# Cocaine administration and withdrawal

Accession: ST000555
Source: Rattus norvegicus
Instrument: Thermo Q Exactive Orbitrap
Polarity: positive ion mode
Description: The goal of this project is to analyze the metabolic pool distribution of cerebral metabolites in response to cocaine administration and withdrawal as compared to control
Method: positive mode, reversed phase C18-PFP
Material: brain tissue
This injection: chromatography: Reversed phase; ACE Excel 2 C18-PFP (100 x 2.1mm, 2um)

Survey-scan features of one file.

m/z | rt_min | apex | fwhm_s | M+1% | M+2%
878.5 | 3.08 | 2.2e4 | 3 | - | -
378.1 | 3.09 | 7.3e4 | 3 | 27 | -
161.1 | 3.09 | 5.0e4 | 24 | - | -
650.6 | 3.09 | 3.1e4 | 3 | 62 | -
685.4 | 3.09 | 2.6e4 | 3 | - | -
872.6 | 3.09 | 2.2e4 | 2 | - | -
156.1 | 3.09 | 8.3e4 | 2 | - | -
931.4 | 3.09 | 3.2e4 | 5 | 40 | -
302.0 | 3.09 | 2.7e4 | 5 | - | -
813.1 | 3.10 | 7.1e4 | 3 | - | -
289.1 | 3.10 | 2.2e4 | 4 | - | -
138.2 | 3.10 | 9.8e4 | 2 | - | -
283.9 | 3.10 | 8.4e4 | 2 | 27 | 26
867.7 | 3.10 | 4.8e4 | 2 | - | -
404.9 | 3.10 | 2.9e4 | 2 | - | -
277.1 | 3.10 | 2.8e4 | 5 | - | -
779.1 | 3.10 | 2.5e4 | 7 | - | -
853.4 | 3.10 | 2.4e4 | 1 | - | -
155.1 | 3.11 | 6.4e4 | 7 | - | -
348.2 | 3.11 | 5.8e4 | 2 | 36 | -
448.8 | 3.11 | 5.7e4 | 3 | - | -
636.7 | 3.11 | 4.5e4 | 3 | - | -
448.2 | 3.11 | 3.3e4 | 2 | - | -
346.2 | 3.11 | 3.3e4 | 3 | - | -
560.2 | 3.11 | 3.1e4 | 2 | - | -
276.1 | 3.11 | 2.8e4 | 3 | - | -
640.2 | 3.11 | 2.6e4 | 3 | - | -
325.1 | 3.11 | 2.5e4 | 2 | - | -
283.2 | 3.11 | 2.5e4 | 4 | - | -
656.6 | 3.11 | 2.4e4 | 2 | 59 | -
868.4 | 3.11 | 2.4e4 | 3 | - | -
82.9 | 3.11 | 2.3e4 | 4 | - | -
745.3 | 3.11 | 2.3e4 | 2 | - | -
319.1 | 3.11 | 2.3e4 | 7 | - | -
879.6 | 3.11 | 2.2e4 | 2 | - | -
822.5 | 3.11 | 2.1e4 | 10 | - | -
188.1 | 3.12 | 3.6e4 | 32 | - | -
852.7 | 3.12 | 3.3e4 | 3 | - | -
143.2 | 3.12 | 3.3e4 | 50 | - | -
304.1 | 3.12 | 2.9e4 | 3 | - | -
226.2 | 3.12 | 2.9e4 | 3 | - | -
734.8 | 3.12 | 2.3e4 | 3 | - | -
347.4 | 3.12 | 2.3e4 | 3 | - | -
293.1 | 3.13 | 7.0e4 | 2 | 30 | -
881.7 | 3.13 | 3.1e4 | 4 | - | -
637.1 | 3.13 | 3.0e4 | 3 | 45 | -
757.6 | 3.13 | 2.8e4 | 2 | - | -
564.3 | 3.13 | 8.9e4 | 2 | 33 | -
506.3 | 3.13 | 3.1e4 | 3 | 35 | -
927.2 | 3.14 | 2.3e4 | 3 | - | -
594.3 | 3.15 | 3.9e4 | 3 | 38 | 26
307.3 | 3.15 | 2.9e4 | 4 | - | -
695.0 | 3.15 | 2.6e4 | 3 | 53 | -
622.9 | 3.15 | 2.3e4 | 5 | - | -
981.5 | 3.16 | 4.8e4 | 3 | 70 | -
228.1 | 3.16 | 4.4e4 | 3 | - | -
359.3 | 3.16 | 3.6e4 | 2 | - | -
360.2 | 3.16 | 2.5e4 | 4 | - | -
769.8 | 3.17 | 2.9e4 | 3 | - | -
665.4 | 3.17 | 2.6e4 | 3 | 58 | -
503.2 | 3.18 | 3.7e4 | 2 | 40 | -
525.4 | 3.18 | 3.7e4 | 2 | 39 | 17
361.1 | 3.18 | 3.3e4 | 3 | - | -
901.6 | 3.18 | 2.6e4 | 2 | - | -
306.2 | 3.18 | 2.4e4 | 4 | - | -
583.3 | 3.19 | 8.4e4 | 3 | - | -
881.2 | 3.19 | 5.4e4 | 3 | - | -
362.1 | 3.19 | 4.5e4 | 3 | 31 | -
378.0 | 3.19 | 3.6e4 | 2 | 37 | -
621.1 | 3.19 | 3.3e4 | 3 | - | -
625.9 | 3.19 | 2.8e4 | 3 | - | -
878.4 | 3.19 | 2.6e4 | 3 | 48 | -
589.3 | 3.19 | 2.4e4 | 2 | - | -
863.0 | 3.20 | 6.1e4 | 3 | 35 | -
236.1 | 3.20 | 4.9e4 | 3 | - | -
647.7 | 3.20 | 4.4e4 | 3 | - | -
232.1 | 3.20 | 3.8e4 | 4 | - | -
176.1 | 3.20 | 3.3e4 | 12 | - | -
250.1 | 3.20 | 3.2e4 | 2 | - | -
313.2 | 3.20 | 3.1e4 | 3 | - | -
621.5 | 3.20 | 2.7e4 | 4 | - | -
370.2 | 3.20 | 2.7e4 | 3 | - | -
771.3 | 3.20 | 2.2e4 | 3 | - | -
770.7 | 3.21 | 3.8e4 | 2 | - | -
495.2 | 3.21 | 6.0e4 | 2 | - | -
205.0 | 3.21 | 5.5e4 | 23 | - | -
496.2 | 3.21 | 3.4e4 | 3 | - | -
626.3 | 3.21 | 3.2e4 | 3 | - | -
497.2 | 3.21 | 2.5e4 | 2 | - | -
616.9 | 3.21 | 2.5e4 | 3 | - | -
775.5 | 3.21 | 2.2e4 | 4 | - | -
604.3 | 3.22 | 2.6e4 | 4 | - | -
216.3 | 3.22 | 2.5e4 | 6 | - | -
315.2 | 3.23 | 7.1e4 | 2 | - | -
607.1 | 3.23 | 4.9e4 | 3 | 32 | 27
316.2 | 3.23 | 3.6e4 | 3 | - | -
119.1 | 3.23 | 5.6e4 | 72 | - | -
208.0 | 3.23 | 2.5e4 | 25 | - | -
638.3 | 3.24 | 4.6e4 | 2 | 37 | -
177.0 | 3.24 | 3.9e4 | 19 | - | -
